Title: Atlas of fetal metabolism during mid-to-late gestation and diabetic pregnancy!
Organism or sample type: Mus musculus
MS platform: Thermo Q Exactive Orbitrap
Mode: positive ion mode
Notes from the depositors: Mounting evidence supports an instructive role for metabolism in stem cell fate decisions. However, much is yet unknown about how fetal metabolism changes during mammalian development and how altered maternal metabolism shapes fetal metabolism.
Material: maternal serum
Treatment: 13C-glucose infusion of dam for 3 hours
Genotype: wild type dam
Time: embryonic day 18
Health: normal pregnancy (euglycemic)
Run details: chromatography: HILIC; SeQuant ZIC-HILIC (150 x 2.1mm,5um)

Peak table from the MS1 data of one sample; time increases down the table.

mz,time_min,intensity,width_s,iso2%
430.1528,4.62,5.3e4,25,-
508.1299,4.62,3.7e4,22,-
243.0731,4.62,3.0e4,22,-
161.0916,4.62,2.9e4,32,-
354.2831,4.62,1.4e4,16,-
127.1228,4.68,1.6e5,19,-
205.1202,4.68,1.6e5,32,-
102.0663,4.68,1.6e5,32,-
119.0831,4.68,8.6e4,13,-
241.0785,4.68,6.3e4,29,-
399.0173,4.68,5.6e4,38,-
261.1198,4.68,5.6e4,47,-
360.0671,4.68,4.4e4,29,-
355.1117,4.68,2.5e4,26,-
610.1039,4.68,2.3e4,22,-
221.1030,4.68,2.3e4,19,-
470.1817,4.68,2.2e4,16,-
132.1183,4.73,4.0e5,28,-
204.0437,4.73,3.2e5,28,-
122.0689,4.73,2.0e5,29,-
201.1955,4.73,1.2e5,19,-
132.1082,4.73,1.1e5,38,-
85.0280,4.73,1.1e5,19,-
231.1442,4.73,6.3e4,13,-
176.1388,4.73,5.6e4,28,-
321.2003,4.73,5.3e4,22,-
152.0701,4.73,4.6e4,44,-
469.1793,4.73,4.3e4,19,-
220.0999,4.73,4.0e4,32,-
350.1904,4.73,4.0e4,29,-
101.0711,4.73,3.7e4,214,-
77.0794,4.73,2.1e4,25,-
132.0607,4.78,3.4e5,25,-
204.0469,4.78,2.8e5,16,-
204.2021,4.78,1.9e5,13,-
132.1433,4.78,1.7e5,19,-
132.0808,4.78,1.3e5,16,-
747.2684,4.78,1.3e5,31,-
121.0360,4.78,1.1e5,25,-
219.0965,4.78,9.9e4,38,-
132.0940,4.78,9.7e4,47,-
204.1437,4.78,9.4e4,19,-
371.2354,4.78,6.0e4,41,-
413.1394,4.78,5.2e4,38,-
222.1066,4.78,4.0e4,32,-
121.0532,4.78,3.8e4,16,-
319.0532,4.78,3.6e4,22,-
100.1120,4.78,3.3e4,108,-
133.0889,4.78,2.8e4,22,-
110.0714,4.78,2.0e4,32,-
163.0530,4.78,1.8e4,19,-
133.1331,4.84,3.1e5,22,-
132.0974,4.84,3.1e5,38,-
119.0832,4.84,3.0e5,13,-
121.0582,4.84,9.7e4,22,-
132.1112,4.84,8.2e4,22,-
514.3103,4.84,8.0e4,41,-
164.0912,4.84,7.8e4,44,-
204.1411,4.84,7.8e4,25,-
209.0677,4.84,6.8e4,44,-
193.1541,4.84,5.0e4,22,-
212.0624,4.84,4.1e4,19,-
211.1434,4.84,3.7e4,41,-
318.1896,4.84,3.2e4,25,-
171.0759,4.84,3.1e4,41,-
233.1124,4.84,2.9e4,38,-
340.1116,4.84,1.8e4,16,-
320.1802,4.89,3.4e5,22,23
118.0949,4.89,2.2e5,22,-
235.1642,4.89,1.3e5,25,-
150.0505,4.89,9.5e4,12,-
172.0396,4.89,6.2e4,16,-
121.0770,4.89,4.3e4,22,-
107.9667,4.89,3.5e4,16,-
358.1843,4.89,3.1e4,22,-
106.0863,4.89,2.5e4,41,-
169.1329,4.89,1.6e4,38,-
211.0681,4.94,3.5e5,25,19
361.1445,4.94,2.5e5,34,-
118.0778,4.94,2.3e5,22,-
118.0918,4.94,1.9e5,31,-
130.0495,4.94,1.5e5,41,-
184.0631,4.94,9.8e4,34,-
388.1883,4.94,8.1e4,25,-
312.1096,4.94,6.3e4,41,-
150.0353,4.94,6.1e4,31,-
227.0421,4.94,4.4e4,19,-
190.0818,4.94,4.3e4,31,-
150.0439,4.94,3.6e4,18,-
236.0719,4.94,3.4e4,73,-
131.0530,4.94,3.2e4,18,-
118.1039,4.99,3.2e5,22,-
119.0832,4.99,2.9e5,9,-
104.0529,4.99,2.6e5,25,-
338.1364,4.99,2.1e5,19,23
118.0930,4.99,1.5e5,28,-
151.0574,4.99,1.5e5,25,-
204.1636,4.99,8.9e4,35,-
155.0445,4.99,7.0e4,31,-
319.1138,4.99,4.9e4,34,-
102.0551,4.99,4.5e4,37,-
445.1625,4.99,4.3e4,70,-
315.1658,4.99,3.1e4,25,-
432.2360,4.99,3.1e4,106,-
194.0217,4.99,2.8e4,16,-
128.0704,4.99,2.1e4,46,-
341.1722,4.99,1.9e4,19,-
118.0746,5.04,2.6e5,19,-
431.1670,5.04,1.5e5,12,-
150.0518,5.04,1.5e5,19,-
150.0106,5.04,1.2e5,18,-
354.1466,5.04,9.6e4,18,-
205.0203,5.04,8.4e4,15,-
150.0827,5.04,8.4e4,18,-
249.0599,5.04,7.5e4,12,-
765.2232,5.04,7.0e4,22,-
176.1276,5.04,5.1e4,34,-
188.1398,5.04,4.9e4,22,-
297.1560,5.04,4.6e4,22,-
150.0696,5.04,4.5e4,16,-
150.0320,5.04,3.9e4,25,-
174.1482,5.04,3.6e4,12,-
336.1908,5.04,3.5e4,18,-
174.1232,5.04,3.4e4,18,-
217.1175,5.04,2.9e4,31,-
118.1023,5.09,2.9e5,25,-
393.1753,5.09,2.5e5,19,22
676.2064,5.09,2.0e5,37,16
150.1072,5.09,1.7e5,22,-
205.1750,5.09,1.6e5,15,-
134.1013,5.09,1.2e5,25,-
375.2011,5.09,9.4e4,15,-
308.1592,5.09,8.3e4,15,-
134.1215,5.09,7.6e4,28,-
150.0796,5.09,7.1e4,22,-
151.0547,5.09,7.0e4,28,-
205.1361,5.09,6.9e4,31,-
251.1953,5.09,6.5e4,19,-
820.2629,5.09,5.7e4,19,-
150.0666,5.09,4.7e4,15,-
263.1591,5.09,4.5e4,12,-
142.0646,5.09,4.0e4,22,-
205.0543,5.09,3.3e4,22,-
151.0959,5.09,1.9e4,25,-
144.0803,5.15,3.6e5,25,-
159.0911,5.15,2.3e5,25,-
118.0654,5.15,1.7e5,28,-
170.0595,5.15,1.6e5,22,-
150.1055,5.15,1.4e5,31,-
134.0993,5.15,1.3e5,28,-
173.1279,5.15,1.3e5,25,-
150.0640,5.15,1.2e5,25,-
134.1580,5.15,1.1e5,22,-
206.0939,5.15,1.1e5,25,-
134.1224,5.15,8.5e4,25,-
172.0598,5.15,7.3e4,31,-
443.2270,5.15,7.0e4,22,-
258.1076,5.15,6.0e4,25,-
143.0722,5.15,6.0e4,22,-
130.0643,5.15,5.6e4,34,-
422.2014,5.15,5.4e4,12,-
280.1379,5.15,4.1e4,37,-
138.0361,5.15,3.9e4,12,-
189.1129,5.15,2.3e4,31,-
132.0806,5.20,1.5e5,19,-
205.0624,5.20,1.4e5,25,-
119.0160,5.20,1.4e5,22,-
136.0422,5.20,1.2e5,22,-
134.1118,5.20,9.4e4,25,-
201.0864,5.20,8.2e4,37,-
426.1849,5.20,7.9e4,16,-
212.1028,5.20,7.9e4,55,-
192.0964,5.20,7.5e4,31,-
205.1052,5.20,7.1e4,34,-
188.0013,5.20,6.5e4,22,-
351.1648,5.20,5.9e4,16,-
278.1698,5.20,5.0e4,19,-
427.1222,5.20,5.0e4,12,-
227.0903,5.20,4.7e4,22,-
353.1904,5.20,4.6e4,25,-
245.1598,5.20,3.5e4,25,-
134.0958,5.20,3.5e4,19,-
178.1067,5.20,3.2e4,22,-
154.1069,5.20,3.1e4,16,-
138.0969,5.20,2.9e4,12,-
134.1244,5.20,2.6e4,19,-
182.0806,5.20,2.4e4,22,-
132.0653,5.25,3.7e5,22,-
114.0549,5.25,3.4e5,25,-
116.1070,5.25,2.6e5,31,-
218.1127,5.25,2.0e5,25,16
315.1570,5.25,1.9e5,122,-
129.0656,5.25,1.8e5,25,-
483.1175,5.25,1.7e5,15,-
162.1119,5.25,1.4e5,31,-
205.0171,5.25,1.2e5,19,-
199.0629,5.25,1.2e5,25,-
509.1141,5.25,9.4e4,22,-
150.0397,5.25,7.6e4,22,-
428.0793,5.25,6.8e4,12,-
174.1120,5.25,6.4e4,59,-
188.0977,5.25,6.1e4,28,-
301.0100,5.25,6.0e4,43,-
616.2267,5.25,5.7e4,19,-
98.0966,5.25,5.3e4,28,-
571.0573,5.25,4.9e4,22,-
135.1142,5.25,4.4e4,25,-
244.1171,5.25,4.3e4,40,-
188.0441,5.25,3.6e4,22,-
121.0391,5.25,3.3e4,16,-
329.0036,5.25,3.1e4,230,-
187.1801,5.25,3.0e4,12,-
155.1061,5.25,2.6e4,40,-
193.1329,5.25,2.5e4,75,-
654.3288,5.25,2.5e4,31,-
613.1707,5.30,2.3e5,16,-
261.1434,5.30,2.2e5,28,-
159.0759,5.30,1.8e5,28,-
157.0603,5.30,1.8e5,25,-
201.0411,5.30,1.6e5,13,-
137.0804,5.30,1.2e5,31,-
295.1277,5.30,1.1e5,28,-
336.0864,5.30,1.0e5,16,-
117.1022,5.30,9.1e4,22,-
400.2426,5.30,8.5e4,49,-
205.0813,5.30,8.1e4,22,-
605.1851,5.30,7.7e4,16,-
410.1221,5.30,6.8e4,15,-
327.0064,5.30,6.5e4,62,-
838.2001,5.30,6.0e4,37,-
276.0789,5.30,4.9e4,78,-
232.1171,5.30,3.9e4,22,-
208.0596,5.30,3.8e4,22,-
827.2090,5.30,3.6e4,12,-
342.1469,5.30,3.6e4,12,-
691.1475,5.30,3.5e4,12,-
543.2325,5.30,3.4e4,16,-
301.1493,5.30,3.0e4,25,-
467.2482,5.30,2.5e4,15,-
204.1331,5.36,3.9e5,28,-
261.0836,5.36,3.5e5,19,-
222.0963,5.36,3.0e5,37,-
239.0071,5.36,2.7e5,31,-
201.0825,5.36,2.2e5,22,-
119.0701,5.36,1.9e5,22,-
213.1224,5.36,1.8e5,66,-
201.0183,5.36,1.6e5,22,-
200.9752,5.36,1.6e5,25,-
232.0935,5.36,1.6e5,15,-
101.0599,5.36,8.9e4,28,-
263.1225,5.36,8.7e4,27,-
347.1200,5.36,8.7e4,13,-
82.9890,5.36,8.4e4,19,-
408.0857,5.36,8.0e4,18,-
246.1090,5.36,7.8e4,15,-
443.0519,5.36,7.4e4,15,-
532.1900,5.36,7.2e4,13,-
322.0511,5.36,7.0e4,25,-
339.0935,5.36,6.8e4,15,-
201.0377,5.36,6.6e4,15,-
359.1197,5.36,6.4e4,15,-
201.1298,5.36,6.4e4,24,-
540.1758,5.36,6.2e4,15,-
430.0666,5.36,5.9e4,28,-
612.1734,5.36,5.3e4,19,-
469.0480,5.36,4.9e4,12,-
382.0911,5.36,4.7e4,22,-
487.0585,5.36,4.7e4,15,-
461.1875,5.36,4.2e4,19,-
447.0367,5.36,4.1e4,25,-
182.0477,5.36,4.0e4,15,-
154.0438,5.36,3.7e4,137,-
191.1101,5.36,3.5e4,40,-
382.1985,5.36,3.5e4,43,-
169.1218,5.36,3.2e4,46,-
275.1226,5.36,2.5e4,25,-
244.0918,5.41,3.2e5,24,-
623.1217,5.41,3.0e5,22,-
371.1561,5.41,2.9e5,25,-
409.0812,5.41,2.6e5,18,-
279.0284,5.41,2.6e5,25,-
72.0811,5.41,2.3e5,15,-
631.1075,5.41,1.8e5,22,-
444.1357,5.41,1.6e5,22,-
194.0476,5.41,1.3e5,25,-
439.0510,5.41,1.3e5,24,-
501.0544,5.41,1.0e5,28,-
412.1381,5.41,1.0e5,18,-
304.1740,5.41,7.5e4,25,-
165.0305,5.41,7.3e4,25,-
483.0441,5.41,6.0e4,18,-
244.0741,5.41,5.8e4,19,-
512.1636,5.41,5.6e4,28,-
630.1102,5.41,5.4e4,24,-
509.0403,5.41,5.3e4,31,-
661.0769,5.41,4.4e4,24,-
512.1442,5.41,4.4e4,22,-
212.0515,5.41,4.2e4,43,-
293.0966,5.41,3.8e4,24,-
174.0755,5.41,3.7e4,12,-
183.0412,5.41,3.6e4,22,-
257.1121,5.41,3.5e4,22,-
206.1381,5.41,3.4e4,21,-
320.1092,5.41,3.2e4,15,-
429.1613,5.41,2.6e4,18,-
186.1483,5.41,2.4e4,37,-
518.1740,5.46,3.0e5,15,-
816.2183,5.46,2.6e5,28,18
204.0860,5.46,2.5e5,37,-
431.0629,5.46,2.3e5,28,-
224.1120,5.46,2.1e5,34,-
147.1123,5.46,1.6e5,34,-
212.1276,5.46,1.5e5,43,-
212.0587,5.46,1.4e5,31,-
212.0837,5.46,1.4e5,43,-
212.1757,5.46,9.3e4,87,-
166.1068,5.46,6.4e4,31,-
634.1640,5.46,6.0e4,28,-
104.0587,5.46,5.7e4,31,-
318.2778,5.46,4.6e4,12,-
642.1502,5.46,4.6e4,22,-
504.3217,5.46,4.5e4,34,-
639.0931,5.46,4.2e4,24,-
130.0608,5.46,4.1e4,22,-
212.1360,5.46,4.1e4,43,-
450.0938,5.46,3.7e4,34,-
307.1125,5.46,2.9e4,12,-
359.1831,5.46,2.8e4,18,-
807.5681,5.46,2.8e4,37,-
266.1224,5.46,2.7e4,24,-
168.0683,5.46,2.3e4,43,-
179.0632,5.46,2.3e4,15,-
396.1068,5.51,2.8e5,21,-
282.1185,5.51,2.6e5,21,-
645.1034,5.51,2.5e5,31,-
526.1597,5.51,2.5e5,18,-
259.0525,5.51,1.6e5,28,-
182.1017,5.51,1.5e5,21,-
212.0858,5.51,1.3e5,37,-
212.0120,5.51,1.3e5,34,-
158.0442,5.51,1.3e5,24,-
529.2167,5.51,1.3e5,18,-
212.1047,5.51,1.1e5,43,-
653.0892,5.51,7.0e4,27,-
215.0935,5.51,6.6e4,40,-
525.1636,5.51,6.5e4,15,-
170.0666,5.51,6.0e4,12,-
104.0822,5.51,5.6e4,28,-
217.1538,5.51,5.4e4,24,-
373.1353,5.51,4.8e4,24,-
212.1791,5.51,4.8e4,18,-
170.0841,5.51,4.6e4,21,-
170.0993,5.51,4.1e4,15,-
461.0326,5.51,4.0e4,27,-
185.1643,5.51,3.8e4,18,-
160.9660,5.51,2.7e4,18,-
79.5317,5.51,2.6e4,12,-
129.1020,5.51,2.3e4,12,-
616.1741,5.56,3.3e5,97,10
118.0519,5.56,3.2e5,18,-
124.0866,5.56,2.5e5,34,-
356.2163,5.56,1.7e5,24,-
422.1029,5.56,1.6e5,18,-
292.1490,5.56,1.5e5,18,-
146.0265,5.56,9.2e4,127,-
171.0892,5.56,8.9e4,34,-
245.0757,5.56,8.9e4,24,-
282.1534,5.56,7.0e4,15,-
104.0424,5.56,5.6e4,27,-
538.1597,5.56,5.2e4,12,-
212.0749,5.56,4.9e4,31,-
656.1454,5.56,4.2e4,34,-
168.0650,5.56,3.7e4,43,-
421.1061,5.56,3.7e4,15,-
604.1361,5.56,3.4e4,18,-
408.1063,5.56,3.4e4,15,-
104.0741,5.56,2.9e4,24,-
782.5656,5.56,2.5e4,43,-
241.0419,5.56,2.5e4,18,-
164.0733,5.61,2.0e5,21,-
249.1070,5.61,1.6e5,21,-
130.1587,5.61,1.5e5,28,-
445.0591,5.61,1.4e5,40,-
339.1747,5.61,1.2e5,21,-
130.1018,5.61,9.3e4,18,-
170.1157,5.61,7.0e4,31,-
147.0468,5.61,7.0e4,21,-
304.1488,5.61,6.3e4,15,-
130.0465,5.61,5.8e4,21,-
552.1558,5.61,5.8e4,12,-
500.0798,5.61,5.3e4,12,-
527.0505,5.61,4.8e4,37,-
667.0846,5.61,4.5e4,24,-
188.1023,5.61,4.2e4,21,-
170.0692,5.61,4.1e4,25,-
315.0785,5.61,3.9e4,34,-
198.1231,5.61,3.7e4,34,-
81.0451,5.61,3.3e4,18,-
704.1787,5.61,2.2e4,12,-
141.1129,5.61,1.5e4,15,-
